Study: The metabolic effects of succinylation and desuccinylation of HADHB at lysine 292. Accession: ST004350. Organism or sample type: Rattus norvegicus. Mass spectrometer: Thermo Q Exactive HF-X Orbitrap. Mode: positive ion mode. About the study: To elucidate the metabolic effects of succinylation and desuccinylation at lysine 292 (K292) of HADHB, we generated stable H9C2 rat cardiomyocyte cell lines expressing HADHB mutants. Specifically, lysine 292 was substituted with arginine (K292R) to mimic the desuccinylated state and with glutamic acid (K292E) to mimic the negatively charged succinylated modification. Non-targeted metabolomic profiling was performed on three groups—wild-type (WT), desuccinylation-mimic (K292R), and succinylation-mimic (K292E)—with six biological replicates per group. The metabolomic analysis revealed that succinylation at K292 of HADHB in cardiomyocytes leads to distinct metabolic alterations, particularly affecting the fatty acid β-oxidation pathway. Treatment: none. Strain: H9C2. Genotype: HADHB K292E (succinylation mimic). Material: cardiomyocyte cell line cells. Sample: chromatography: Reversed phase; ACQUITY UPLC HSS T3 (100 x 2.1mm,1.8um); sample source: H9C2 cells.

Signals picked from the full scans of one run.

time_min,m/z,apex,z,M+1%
1.07,153.1273,4.4e6,1,13
1.07,139.1119,4.2e6,-,-
1.07,88.0400,3.9e6,-,-
1.07,223.0639,3.5e6,-,-
1.07,151.1118,3.0e6,-,-
1.07,99.0443,3.0e6,-,-
1.07,127.0756,2.3e6,-,-
1.07,107.0857,2.3e6,-,-
1.07,369.3507,2.2e6,-,-
1.07,110.0602,2.1e6,-,-
1.07,331.0021,1.9e6,-,-
1.07,235.1697,1.9e6,-,-
1.07,93.0704,1.7e6,-,-
1.07,171.1376,1.6e6,-,-
1.07,123.1169,1.4e6,-,-
1.07,115.0392,1.4e6,-,-
1.07,113.0964,1.3e6,-,-
1.07,111.0917,1.3e6,-,-
1.07,161.0961,1.2e6,-,-
1.07,121.1014,1.2e6,-,-
1.07,185.1539,1.0e6,-,-
1.07,226.0971,9.8e5,-,-
1.07,356.0710,9.1e5,-,-
1.07,100.0398,8.6e5,-,-
1.07,215.1639,8.4e5,-,-
1.07,521.1351,8.3e5,-,-
1.08,130.0865,7.9e6,-,-
1.08,101.0601,6.3e6,-,-
1.08,109.1016,4.3e6,-,-
1.08,97.0653,4.2e6,-,-
1.08,224.1282,3.9e6,-,-
1.08,113.0600,3.6e6,-,-
1.08,81.0704,3.5e6,-,-
1.08,158.1538,3.3e6,-,-
1.08,99.0808,3.2e6,-,-
1.08,371.1007,2.9e6,1,32
1.08,129.0914,2.8e6,-,-
1.08,125.0961,2.4e6,-,-
1.08,157.1223,2.1e6,-,-
1.08,169.1224,2.0e6,-,-
1.08,140.0683,2.0e6,-,-
1.08,447.1192,1.5e6,-,-
1.08,145.1222,1.4e6,-,-
1.08,429.0885,1.3e6,-,-
1.08,95.0688,1.1e6,-,-
1.08,143.0702,9.9e5,-,-
1.08,96.0452,8.9e5,-,-
1.09,127.0393,6.9e6,-,-
1.09,197.0406,4.1e6,-,-
1.09,184.0586,3.1e6,-,-
1.09,291.2526,2.5e6,-,-
1.09,128.0709,1.6e6,-,-
1.09,206.0404,1.5e6,-,-
1.09,97.0290,1.4e6,-,-
1.09,194.0223,1.3e6,-,-
1.09,122.0603,1.1e6,-,-
1.11,79.0217,4.0e6,-,-
1.11,316.9998,1.9e6,-,-
1.11,374.9592,9.6e5,-,-
1.11,594.1588,8.5e5,-,-
1.12,115.0756,6.5e6,-,-
1.12,145.0497,5.5e6,-,-
1.12,622.7816,4.0e6,-,-
1.12,360.8833,3.7e6,-,-
1.12,196.9607,3.3e6,-,-
1.12,127.1117,2.3e6,-,-
1.12,338.9024,1.7e6,-,-
1.12,83.0497,1.4e6,-,-
1.12,111.0443,1.2e6,-,-
1.13,205.4382,7.4e6,-,-
1.13,171.1494,4.8e6,-,-
1.13,172.0400,4.5e6,-,-
1.13,264.6788,4.5e6,-,-
1.13,96.0423,3.7e6,-,-
1.13,85.0290,3.4e6,-,-
1.13,143.1067,3.3e6,-,-
1.13,125.0210,2.9e6,-,-
1.14,635.1411,8.8e6,-,-
1.14,104.0534,8.7e6,-,-
1.14,686.0942,8.4e6,-,-
1.14,215.0163,6.8e6,-,-
1.14,168.0661,6.8e6,-,-
1.14,366.7210,6.6e6,-,-
1.14,293.6931,6.4e6,-,-
1.14,113.0351,6.3e6,-,-
1.14,244.8162,5.8e6,3,69
1.14,352.0554,5.3e6,-,-
1.14,152.0706,5.3e6,-,-
1.14,90.0457,5.2e6,-,-
1.14,147.1129,5.1e6,-,-
1.14,201.0528,4.6e6,-,-
1.14,241.0236,4.5e6,-,-
1.14,193.1084,4.4e6,-,-
1.14,102.1281,3.3e6,-,-
1.14,141.0911,3.0e6,-,-
1.14,112.0508,2.9e6,-,-
1.16,450.0186,8.7e6,-,-
1.16,196.1306,7.5e6,-,-
1.16,121.0649,7.4e6,-,-
1.16,163.1233,7.4e6,-,-
1.16,370.0517,6.3e6,-,-
1.16,137.0591,5.1e6,-,-
1.16,181.4601,4.1e6,-,-
1.16,109.0649,2.5e6,-,-
1.17,113.0402,8.7e6,-,-
1.17,118.0653,7.4e6,-,-
1.17,208.0637,4.9e6,-,-
1.17,231.0835,3.8e6,-,-
1.17,155.1068,2.4e6,-,-
1.18,195.0648,5.6e6,-,-
1.18,166.0658,5.2e6,-,-
1.18,385.1279,4.2e6,-,-
1.18,137.1324,3.7e6,-,-
1.18,171.0563,2.9e6,-,-
1.18,426.9919,2.5e6,-,-
1.19,92.1346,1.0e7,-,-
1.19,150.0269,3.1e6,-,-
1.19,180.1722,2.6e6,-,-
1.19,105.0339,2.0e6,-,-
1.20,140.1430,1.0e7,-,-
1.20,134.1060,8.5e6,-,-
1.20,193.0683,5.9e6,-,-
1.20,240.9253,4.3e6,-,-
1.20,301.2711,3.0e6,-,-
1.20,294.2276,2.5e6,-,-
1.20,125.0600,2.4e6,-,-
1.20,417.2958,1.6e6,-,-
1.22,154.0843,8.3e6,-,-
1.22,164.9297,5.7e6,-,-
1.22,382.8654,4.1e6,-,-
1.22,173.9847,3.4e6,-,-
1.22,238.1478,2.1e6,-,-
1.22,261.1446,1.9e6,-,-
1.23,183.1096,4.6e6,-,-
1.23,176.0655,4.5e6,-,-
1.23,239.1611,3.6e6,-,-
1.23,278.1601,2.8e6,-,-
1.23,258.1105,1.8e6,-,-
1.24,191.1106,3.7e6,-,-
1.24,186.1180,3.1e6,-,-
1.24,203.1393,2.5e6,-,-
1.24,169.1223,2.1e6,-,-
1.24,82.5377,1.4e6,-,-
1.24,135.0026,9.6e5,-,-
1.25,302.1441,1.9e6,-,-
1.25,236.9569,1.2e6,-,-
1.25,271.0751,9.9e5,-,-
1.27,429.0405,2.6e6,-,-
1.27,104.0710,1.9e6,-,-
1.27,134.0447,1.6e6,-,-
1.27,158.9221,1.4e6,-,-
1.27,179.1286,1.4e6,-,-
1.27,164.0081,1.1e6,-,-
1.27,100.0398,1.1e6,-,-
1.27,158.1652,1.1e6,-,-
1.28,613.1596,9.9e6,1,29
1.28,172.9566,3.2e6,-,-
1.28,310.0876,2.0e6,-,-
1.28,369.3507,1.7e6,-,-
1.28,308.5839,1.7e6,-,-
1.28,215.0163,1.7e6,-,-
1.28,173.1171,1.3e6,-,-
1.28,240.1090,1.2e6,-,-
1.28,343.1447,1.1e6,-,-
1.28,229.9066,8.7e5,-,-
1.29,339.1939,7.8e6,3,47
1.29,196.9609,2.2e6,-,-
1.29,355.0701,2.0e6,-,-
1.29,348.9907,1.5e6,-,-
1.29,121.0285,1.5e6,-,-
1.29,149.0963,1.4e6,-,-
1.29,183.0629,1.1e6,-,-
1.29,317.1146,1.0e6,-,-
1.29,193.9305,9.0e5,-,-
1.30,123.0446,9.4e6,-,-
1.30,119.0491,6.0e6,-,-
1.30,147.0441,4.2e6,-,-
1.30,208.1194,3.3e6,3,56
1.30,253.9502,3.0e6,-,-
1.30,129.0546,2.1e6,-,-
1.30,184.0833,1.5e6,-,-
1.30,371.1008,1.4e6,-,-
1.30,193.1084,1.4e6,-,-
1.30,332.9338,1.3e6,-,-
1.30,429.0887,1.1e6,-,-
1.30,338.3413,1.0e6,-,-
1.30,113.0964,1.0e6,-,-
1.30,148.0038,9.9e5,-,-
1.30,104.0425,8.4e5,-,-
1.32,284.0981,1.0e7,-,-
1.32,283.1645,5.0e6,-,-
1.32,299.5106,4.6e6,3,58
1.32,318.1497,3.4e6,-,-
1.32,189.1121,3.4e6,-,-
1.32,415.1631,3.4e6,-,-
1.32,362.0862,2.6e6,-,-
1.32,311.6741,2.5e6,-,-
1.32,364.1175,2.5e6,-,-
1.32,275.8323,1.1e6,-,-
1.33,152.0565,8.5e6,-,-
